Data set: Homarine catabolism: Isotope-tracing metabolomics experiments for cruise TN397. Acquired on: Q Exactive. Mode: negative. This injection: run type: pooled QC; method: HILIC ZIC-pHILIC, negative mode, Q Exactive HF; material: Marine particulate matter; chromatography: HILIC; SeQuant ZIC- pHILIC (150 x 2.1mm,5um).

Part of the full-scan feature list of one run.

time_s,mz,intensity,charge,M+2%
5,110.024,5.5e5,-,-
5,160.051,4.9e5,-,-
5,67.029,4.8e5,-,-
5,94.004,4.7e5,-,-
5,146.035,4.7e5,-,-
5,100.039,4.6e5,-,-
5,116.024,4.4e5,-,-
5,166.061,4.1e5,-,-
5,133.040,4.0e5,-,-
5,96.056,4.0e5,-,-
5,112.998,3.7e5,-,-
5,135.019,3.3e5,-,-
5,89.013,3.3e5,-,-
5,88.003,3.2e5,-,-
5,112.003,3.0e5,-,-
5,115.014,2.9e5,-,-
5,137.046,2.7e5,-,-
5,173.046,2.5e5,-,-
5,102.019,2.5e5,-,-
5,187.062,2.4e5,-,-
5,193.073,2.4e5,-,-
5,116.034,1.9e5,-,-
5,123.030,1.4e5,-,-
5,201.078,1.3e5,-,-
5,159.030,1.1e5,-,-
5,198.023,8.7e4,-,-
7,127.050,5.6e5,-,-
7,149.046,5.3e5,-,-
7,161.046,4.9e5,-,-
7,112.039,4.7e5,-,-
7,126.030,4.6e5,-,-
7,84.019,4.6e5,-,-
7,87.019,4.5e5,-,-
7,85.040,4.4e5,-,-
7,162.067,4.4e5,-,-
7,129.030,4.4e5,-,-
7,179.057,4.0e5,-,-
7,98.035,4.0e5,-,-
7,151.050,3.7e5,-,-
7,101.023,3.6e5,-,-
7,191.057,3.4e5,-,-
7,178.062,3.3e5,-,-
7,126.019,3.3e5,-,-
7,128.034,3.3e5,-,-
7,154.061,3.3e5,-,-
7,101.035,3.2e5,-,-
7,135.055,2.9e5,-,-
7,135.030,2.9e5,-,-
7,132.019,2.7e5,-,-
7,176.046,2.7e5,-,-
7,189.078,2.5e5,-,-
7,89.023,2.3e5,-,-
7,147.030,2.3e5,-,-
7,96.019,2.1e5,-,-
7,79.029,2.0e5,-,-
7,202.073,2.0e5,-,-
7,158.035,2.0e5,-,-
7,151.062,1.9e5,-,-
7,93.045,1.5e5,-,-
7,108.044,1.5e5,-,-
7,216.089,1.4e5,-,-
7,188.057,1.4e5,-,-
7,112.051,1.4e5,-,-
7,115.050,1.3e5,-,-
7,112.014,1.3e5,-,-
7,176.057,1.2e5,-,-
7,103.029,1.1e5,-,-
7,228.089,1.0e5,-,-
7,93.019,9.4e4,-,-
7,213.073,8.9e4,-,-
7,117.045,8.4e4,-,-
7,61.027,6.7e4,-,-
7,143.070,6.5e4,-,-
8,117.018,1.8e5,-,-
8,209.949,5.0e5,-,-
8,115.039,1.1e5,-,-
9,84.950,5.0e5,-,-
9,119.048,4.5e4,-,-
10,61.027,8.7e4,-,-
10,169.051,6.6e4,-,-
10,227.201,6.2e4,-,-
10,189.089,5.8e4,-,-
11,213.089,1.3e5,-,-
11,63.991,9.4e4,-,-
11,183.067,8.7e4,-,-
11,134.046,5.0e4,-,-
11,165.041,4.3e4,-,-
12,124.087,2.4e5,-,-
12,172.051,4.9e4,-,-
12,172.070,4.9e4,-,-
14,205.073,4.4e4,-,-
16,221.155,5.2e4,-,-
17,131.043,5.3e4,-,-
17,199.170,4.7e4,-,-
17,178.073,4.6e4,-,-
18,61.003,1.5e5,-,-
20,160.070,5.0e4,-,-
20,238.128,5.0e4,-,-
20,257.939,5.0e4,-,-
21,123.585,4.5e4,-,-
23,135.067,2.4e5,-,-
23,94.004,9.9e4,-,-
23,116.034,7.0e4,-,-
23,96.019,6.8e4,-,-
23,114.935,6.6e4,-,-
23,193.073,6.3e4,-,-
23,164.057,6.3e4,-,-
23,224.094,5.5e4,-,-
23,227.105,5.2e4,-,-
23,141.066,5.1e4,-,-
23,105.982,4.6e4,-,-
24,122.035,5.3e5,-,-
24,75.008,4.3e5,-,-
24,108.056,3.4e5,-,-
24,93.008,3.0e5,-,-
24,104.024,1.8e5,-,-
24,148.062,1.3e5,-,-
24,150.030,7.0e4,-,-
24,143.035,6.3e4,-,-
24,137.071,5.6e4,-,-
24,61.009,5.1e4,-,-
25,158.072,9.7e4,-,-
25,199.073,9.1e4,-,-
25,178.073,7.3e4,-,-
25,125.071,7.2e4,-,-
25,178.062,5.8e4,-,-
25,218.105,5.8e4,-,-
25,154.061,5.3e4,-,-
25,164.065,4.9e4,-,-
25,137.054,4.8e4,-,-
25,132.019,4.6e4,-,-
25,124.059,4.3e4,-,-
25,187.098,4.3e4,-,-
26,61.037,9.5e4,-,-
26,170.996,7.3e4,-,-
26,115.006,4.5e4,-,-
26,214.080,7.8e4,-,-
26,91.039,6.1e4,-,-
26,157.011,5.2e4,-,-
26,246.057,4.5e4,-,-
27,196.062,6.6e4,-,-
27,230.105,5.8e4,-,-
27,148.070,4.8e4,-,-
28,61.010,5.5e4,-,-
29,239.106,7.6e4,-,-
29,114.935,6.5e4,-,-
29,237.089,6.0e4,-,-
29,229.084,5.0e4,-,-
30,176.094,4.8e4,-,-
32,105.983,5.0e4,-,-
32,117.928,4.9e4,-,-
32,116.034,4.8e4,-,-
33,134.046,5.3e4,-,-
34,300.980,5.9e4,-,-
34,122.054,5.1e4,-,-
35,116.933,4.4e4,-,-
36,225.089,1.5e5,-,-
38,239.140,8.7e4,-,-
38,218.105,5.7e4,-,-
38,97.003,4.9e4,-,-
38,239.113,4.8e4,-,-
38,159.031,4.5e4,-,-
39,200.057,5.1e4,-,-
39,93.020,5.0e4,-,-
41,178.073,5.8e4,-,-
41,179.057,5.3e4,-,-
41,164.065,5.3e4,-,-
42,238.128,4.6e4,-,-
43,116.034,4.3e4,-,-
45,135.067,2.1e5,-,-
45,149.082,8.0e4,-,-
45,160.070,5.9e4,-,-
45,246.057,5.3e4,-,-
45,176.093,4.4e4,-,-
46,164.057,6.1e4,-,-
46,80.011,4.3e4,-,-
46,64.018,4.2e4,-,-
47,143.035,7.3e4,-,-
47,66.017,7.1e4,-,-
47,228.070,4.8e4,-,-
47,117.928,4.6e4,-,-
48,131.043,4.4e4,-,-
50,227.166,5.1e4,-,-
50,137.071,4.6e4,-,-
50,473.283,4.4e4,-,-
51,90.970,4.4e4,-,-
52,117.091,6.6e4,-,-
53,61.036,9.2e4,-,-
53,238.128,7.8e4,-,-
55,80.024,5.9e4,-,-
55,205.073,5.4e4,-,-
55,108.045,5.0e4,-,-
55,170.996,4.9e4,-,-
55,134.046,4.9e4,-,-
55,151.051,4.7e4,-,-
55,171.138,4.7e4,-,-
56,211.073,7.1e4,-,-
56,96.019,5.7e4,-,-
57,61.036,9.9e4,-,-
57,95.975,7.8e4,-,-
